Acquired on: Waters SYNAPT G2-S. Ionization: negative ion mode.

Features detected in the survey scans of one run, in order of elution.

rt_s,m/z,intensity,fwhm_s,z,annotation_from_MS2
99,383.118,1.2e4,16,-,
99,219.077,6.5e3,16,-,
99,125.024,3.9e3,16,-,
99,164.072,3.4e3,16,-,
103,181.037,1.4e5,17,-,C6H5N4O3-
103,177.023,2.7e4,20,-,
103,138.031,8.3e3,17,-,
103,187.109,6.2e3,21,-,
103,213.088,3.2e3,17,-,
107,202.072,6.8e3,17,-,
107,246.044,3.9e3,20,-,
111,274.002,5.7e5,20,1,4-Hydroxyhippuric acid sulfate; C9H9NO7S [M-H]-
111,165.042,1.2e5,13,-,
111,161.987,1.1e5,13,-,
111,295.984,4.7e4,17,-,C9H7NNaO7S-
111,230.012,1.4e4,25,-,
111,270.109,1.2e4,17,-,
111,225.088,1.2e4,17,-,
111,263.022,1.1e4,17,1,
111,310.114,7.4e3,20,-,
111,161.045,6.2e3,20,-,
111,108.021,4.3e3,20,-,
116,278.070,5.9e4,12,-,
116,262.986,3.6e4,20,-,
116,377.144,2.6e4,17,-,
116,137.024,2.3e4,21,-,
116,229.119,1.3e4,32,-,
116,359.053,9.6e3,24,-,
116,220.976,9.5e3,20,-,
116,249.062,9.0e3,25,-,
116,383.101,6.9e3,29,-,
116,277.002,6.2e3,16,-,
116,315.071,4.9e3,40,-,
116,300.052,4.9e3,12,-,
116,124.040,4.6e3,16,-,
116,131.035,4.3e3,20,-,
116,381.013,4.2e3,20,-,
116,241.976,3.3e3,12,-,
116,365.107,3.2e3,16,-,
116,232.082,2.6e3,17,-,
116,374.156,2.6e3,17,-,
116,355.065,2.3e3,29,-,
119,206.997,7.3e5,16,-,C6H7O6S-
119,195.052,4.6e5,17,1,C7H7N4O3-
119,211.083,2.2e4,12,-,
119,232.976,2.0e4,17,1,
119,279.098,1.6e4,17,-,
119,357.081,1.3e4,21,1,
119,249.007,9.7e3,21,-,
119,148.040,8.3e3,21,-,
119,153.019,6.3e3,17,-,
119,183.030,3.7e3,17,-,
119,200.986,3.4e3,25,-,
119,333.081,3.0e3,12,-,
119,264.091,2.9e3,20,-,
119,387.092,2.3e3,21,-,
123,324.072,2.2e5,12,-,C14H14NO8-
123,246.991,1.4e5,16,1,C8H7O7S-
123,218.997,1.1e5,16,1,C7H7O6S-
123,233.012,4.9e4,16,1,
123,167.035,2.1e4,21,-,
123,363.164,1.9e4,24,-,
123,242.012,1.7e4,16,-,
123,343.066,1.5e4,16,-,
123,227.103,1.4e4,12,-,
123,284.124,1.3e4,12,-,
123,193.035,1.1e4,21,-,
123,267.097,9.1e3,16,-,
123,111.009,8.8e3,16,-,
123,123.045,8.0e3,17,-,
123,100.004,7.8e3,24,-,
123,139.040,6.9e3,16,-,
123,389.107,6.7e3,21,-,
123,329.085,5.9e3,16,-,
123,145.062,5.6e3,21,-,
123,153.056,4.8e3,16,-,
123,124.016,4.8e3,12,-,
123,415.124,4.7e3,21,-,
123,286.038,4.4e3,29,-,
123,353.087,4.1e3,16,1,
123,373.112,3.7e3,25,-,
123,427.123,3.3e3,21,-,
123,246.008,3.2e3,25,-,
123,277.038,3.2e3,12,-,
123,245.114,3.1e3,17,-,
123,401.107,3.0e3,25,-,
123,291.017,2.9e3,37,-,
123,571.185,2.7e3,16,-,
123,391.123,2.4e3,24,-,
128,261.007,4.2e5,21,1,
128,204.981,2.3e5,17,-,C6H5O6S-
128,150.056,2.0e5,17,-,
128,216.981,1.8e5,16,-,C7H5O6S-
128,361.150,1.3e5,17,1,
128,227.997,1.1e5,21,1,C8H6NO5S-
128,375.129,7.5e4,17,1,
128,144.046,3.3e4,13,1,
128,415.159,2.9e4,13,-,
128,125.025,2.9e4,17,-,
128,250.072,2.2e4,46,-,
128,247.028,1.6e4,21,-,
128,543.131,1.1e4,17,-,
128,337.055,1.0e4,29,-,
128,288.054,8.5e3,17,-,
128,417.174,8.1e3,17,-,
128,399.092,7.5e3,17,-,
128,292.085,6.1e3,21,-,
128,234.991,6.0e3,12,-,
128,289.038,5.8e3,17,-,
128,162.023,5.7e3,29,-,
128,180.067,4.6e3,21,-,
128,397.111,3.6e3,13,-,
128,123.009,3.5e3,12,-,
128,413.107,3.1e3,21,-,
128,385.112,3.0e3,29,-,
128,343.101,2.9e3,24,-,
128,290.070,2.4e3,21,-,
131,188.987,9.8e5,21,-,C6H5O5S-
131,300.018,7.8e5,13,-,C11H10NO7S-
131,121.030,2.9e5,17,-,
131,303.017,2.0e5,17,-,
131,109.030,1.4e5,21,-,
131,181.051,6.9e4,17,1,
131,371.097,3.3e4,22,1,
131,230.997,3.2e4,17,-,
131,305.032,2.7e4,13,-,
131,203.002,2.5e4,25,1,
131,119.051,1.8e4,17,-,
131,217.017,1.3e4,13,-,
131,259.028,8.5e3,12,-,
131,339.071,8.1e3,41,-,
131,137.061,7.6e3,17,-,
131,401.144,7.5e3,17,-,
131,157.051,6.2e3,13,-,
131,187.007,5.7e3,22,-,
131,393.080,5.6e3,34,-,
131,379.159,5.3e3,37,-,
131,338.087,4.0e3,25,-,
131,447.059,4.0e3,17,-,
131,143.071,3.8e3,21,-,
131,293.123,3.6e3,21,-,
131,329.156,3.0e3,12,-,
131,317.033,2.9e3,24,-,
131,365.050,2.7e3,25,-,
131,211.061,2.3e3,29,-,
136,273.007,5.1e5,17,-,C10H9O7S-
136,275.022,1.8e5,21,-,
136,193.050,1.3e5,22,-,
136,258.991,7.2e4,22,1,
136,341.086,5.6e4,17,-,
136,369.082,3.5e4,17,-,
136,179.035,2.8e4,17,-,
136,134.037,1.6e4,21,-,
136,135.045,1.3e4,22,-,
136,149.061,6.6e3,21,-,
136,195.066,6.2e3,33,-,
136,333.027,4.4e3,21,-,
136,419.191,4.1e3,29,-,
136,399.128,4.0e3,17,-,
136,413.143,3.7e3,21,-,
136,383.096,3.5e3,46,-,
136,391.064,3.0e3,33,-,
136,355.102,2.8e3,17,-,
140,172.992,3.1e6,22,-,C6H6O4S [M-H]-
140,160.040,2.0e4,33,-,
140,289.002,5.1e3,24,-,
140,304.085,2.9e3,17,-,
145,212.003,6.6e6,16,1,
145,132.046,8.3e4,21,-,
145,242.997,7.9e4,16,-,
145,218.997,5.9e4,16,-,
145,245.012,2.5e4,16,-,
145,161.024,1.8e4,16,-,
145,240.981,1.6e4,21,-,
145,163.040,1.3e4,24,-,
148,178.051,1.2e6,21,1,C9H8NO3-
148,145.062,2.2e5,17,-,
148,127.051,2.3e4,12,-,
148,289.038,1.6e4,12,-,
148,295.129,1.4e4,21,-,
148,210.077,9.8e3,17,-,
148,151.040,7.6e3,34,-,
148,128.035,6.6e3,34,-,
148,322.093,4.2e3,29,-,
148,306.101,3.3e3,45,-,
152,241.119,3.8e5,16,-,C11H17N2O4-
152,373.113,8.4e4,16,1,
152,287.023,6.2e4,12,-,
152,399.164,4.5e4,16,1,
152,357.118,4.0e4,21,-,
152,335.134,3.3e4,21,-,
152,383.043,2.7e4,21,-,
152,395.095,1.3e4,33,-,
152,197.082,8.6e3,21,-,
152,403.160,7.0e3,46,-,
152,361.113,6.8e3,29,-,
152,207.066,5.3e3,24,-,
152,153.092,4.5e3,24,-,
152,159.066,3.7e3,37,-,
152,443.192,3.7e3,24,-,
157,443.145,1.8e6,13,1,
157,358.129,2.0e5,17,1,
157,401.181,1.2e5,17,1,
157,465.127,8.7e4,13,1,
157,400.139,8.7e4,21,1,
157,426.118,7.3e4,21,1,
157,367.103,4.3e4,29,-,
157,273.076,2.0e4,21,-,
157,259.118,1.9e4,20,-,
157,403.194,1.7e4,17,-,
157,215.092,1.1e4,21,-,
157,415.033,1.0e4,20,-,
157,429.210,7.9e3,32,1,
157,445.206,6.5e3,17,1,
157,399.090,5.5e3,20,-,
157,417.175,5.4e3,17,-,
157,330.136,4.1e3,29,-,
157,199.097,3.6e3,29,-,
157,162.023,3.2e3,25,-,
157,379.160,3.1e3,20,-,
157,285.134,2.4e3,22,-,
160,193.035,2.4e4,17,-,
160,471.059,2.3e4,22,-,
160,175.025,1.8e4,32,-,
160,343.139,1.8e4,17,1,
160,299.077,1.3e4,22,-,
160,150.056,6.9e3,32,-,
160,455.155,3.6e3,17,-,
160,219.065,3.1e3,20,-,
160,137.061,3.0e3,17,-,
160,439.123,2.3e3,33,-,
165,345.155,2.4e5,13,1,
165,201.113,4.8e4,17,-,
165,193.049,1.5e4,24,-,
165,127.077,1.5e4,17,-,
165,192.067,1.2e4,22,-,
165,213.077,5.8e3,22,-,
165,225.113,5.3e3,24,-,
165,259.028,4.4e3,17,-,
165,405.175,4.1e3,25,-,
165,183.103,3.0e3,25,-,
165,257.012,2.8e3,22,-,
165,429.049,2.7e3,20,-,
165,181.087,2.7e3,17,-,
169,349.150,8.5e3,20,-,
169,157.087,6.4e3,25,-,
169,413.142,5.8e3,13,-,
169,239.091,5.7e3,13,-,
169,447.222,5.0e3,29,-,
169,429.175,3.2e3,22,-,
169,245.139,2.7e3,34,-,
174,203.002,2.0e5,12,1,C7H7O5S-
174,427.195,1.0e5,15,1,
174,230.996,8.2e4,20,-,
174,151.040,3.2e4,15,-,
174,123.045,2.3e4,20,-,
174,350.087,2.1e4,12,-,
174,341.123,1.9e4,12,-,
174,130.087,1.7e4,33,-,
174,243.123,1.4e4,29,-,
174,347.133,1.0e4,20,-,
174,363.128,8.1e3,12,-,
174,333.118,6.6e3,33,-,
174,227.128,3.9e3,20,-,
174,325.092,3.6e3,29,-,
174,495.182,2.8e3,29,-,
174,209.081,2.4e3,24,-,
177,107.050,6.2e5,12,1,
177,187.097,9.2e4,12,-,
181,187.007,6.4e6,15,1,C7H7O4S-
181,173.081,7.0e3,15,-,
181,393.117,6.7e3,24,-,
181,320.116,2.7e3,57,-,
186,373.112,3.7e4,13,-,
186,273.007,2.0e4,13,-,
186,363.074,8.9e3,29,-,
186,501.068,4.2e3,24,1,
186,569.128,3.1e3,17,-,
189,255.134,2.7e5,24,-,C12H19N2O4-
189,375.128,7.6e4,17,1,
189,145.062,7.4e4,24,-,
189,281.113,2.4e4,20,-,
189,401.141,1.4e4,17,-,
189,447.221,1.3e4,17,-,
189,397.111,1.2e4,32,-,
189,401.180,9.4e3,21,1,
189,199.097,8.4e3,20,-,
189,383.096,6.1e3,21,-,
189,403.195,5.4e3,17,-,
189,465.129,5.2e3,12,-,
189,221.079,5.0e3,20,-,
189,257.139,3.7e3,17,-,
189,203.128,2.7e3,29,-,
194,185.082,6.1e4,17,-,C9H13O4-
194,427.196,5.6e4,17,1,
194,207.064,1.9e4,13,-,
194,343.139,1.6e4,17,1,
194,111.009,1.5e4,17,-,
194,206.082,1.4e4,17,-,
194,429.211,7.4e3,37,-,
194,459.148,6.9e3,33,-,
194,403.159,6.9e3,32,-,
194,443.153,6.4e3,13,1,
194,165.055,5.9e3,17,-,
194,171.103,5.4e3,20,-,
194,233.012,3.6e3,24,-,
194,237.075,3.6e3,29,-,
194,164.071,3.6e3,17,-,
194,368.079,3.2e3,32,-,
194,439.122,2.5e3,17,-,
194,269.139,2.3e3,17,-,
197,497.237,1.5e4,20,-,
197,283.027,1.5e4,12,-,
197,347.170,6.9e3,17,-,
197,445.169,6.2e3,20,-,
197,357.118,5.5e3,25,-,
197,371.131,4.7e3,24,-,
197,301.165,4.3e3,28,-,
197,381.117,4.1e3,17,-,
197,461.141,3.4e3,15,-,
197,203.071,3.3e3,24,-,
197,239.090,3.2e3,17,-,
197,407.095,2.3e3,25,-,
202,393.118,2.3e4,15,-,
202,212.002,1.9e4,12,1,
202,321.155,1.5e4,12,-,
202,372.111,1.4e4,15,-,
202,369.119,1.0e4,20,-,
202,185.118,4.9e3,25,-,
202,429.137,3.7e3,20,-,
202,241.108,3.2e3,17,-,
202,557.257,2.7e3,40,-,
206,363.165,1.3e5,17,1,C16H27O9-
206,439.160,6.8e4,17,1,
206,267.135,3.6e4,17,1,
206,441.172,7.2e3,17,-,
206,431.152,6.6e3,20,-,
206,145.062,6.3e3,20,-,
206,201.113,5.3e3,17,-,
206,523.202,2.6e3,45,1,
206,287.150,2.3e3,20,-,
209,431.227,9.2e3,12,1,
209,443.145,6.1e3,28,-,
209,447.222,4.8e3,15,-,
209,167.072,4.0e3,17,-,
209,285.134,3.6e3,15,-,
209,481.132,2.3e3,20,-,
214,361.150,4.9e4,17,-,
214,383.132,1.4e4,17,-,
214,449.202,1.1e4,20,1,
214,255.135,1.1e4,12,-,
214,313.093,8.1e3,28,-,
214,471.184,3.1e3,20,-,
214,167.035,3.0e3,15,-,
214,275.023,2.8e3,40,-,
214,162.023,2.6e3,25,-,
218,245.049,1.1e5,24,-,C10H13O5S-
218,273.044,1.5e4,28,-,
218,385.186,6.9e3,33,-,
218,385.149,6.7e3,17,1,
218,425.180,5.0e3,17,-,
218,399.165,4.5e3,33,1,
218,399.129,2.4e3,17,-,
222,391.103,6.1e5,13,1,
222,783.212,2.2e5,13,-,
222,197.082,2.1e5,17,-,C10H13O4-
222,805.193,1.4e5,13,-,
222,175.025,1.1e5,17,1,
222,248.096,6.8e4,13,-,
222,113.025,6.5e4,17,1,
222,153.092,6.3e4,17,-,
222,413.084,5.6e4,13,1,
222,219.064,3.0e4,17,-,
222,345.155,2.7e4,17,1,
222,131.035,4.9e3,13,-,
222,179.072,4.5e3,25,-,
222,511.057,4.1e3,17,-,
222,185.082,4.0e3,21,-,
222,157.015,2.4e3,21,-,
226,459.090,2.5e4,13,1,
226,487.196,1.7e4,21,-,
226,481.071,5.6e3,25,-,
226,387.201,4.1e3,17,-,
231,361.150,7.2e4,15,1,
231,347.171,2.1e4,12,1,
231,343.139,1.6e4,20,-,
231,243.124,9.2e3,20,-,
231,193.051,4.2e3,12,-,
231,141.092,4.1e3,20,-,
231,309.044,3.4e3,20,-,
238,295.029,5.9e6,15,1,
238,215.072,5.1e5,15,1,C13H11O3-
238,169.066,3.5e5,15,1,C12H9O-
238,171.082,2.0e5,15,1,
238,143.050,2.9e4,24,-,C10H7O-
238,385.168,2.0e4,20,1,
238,156.058,1.8e4,24,-,
238,273.020,9.7e3,12,-,
238,317.010,9.1e3,12,-,
238,459.150,9.0e3,24,-,
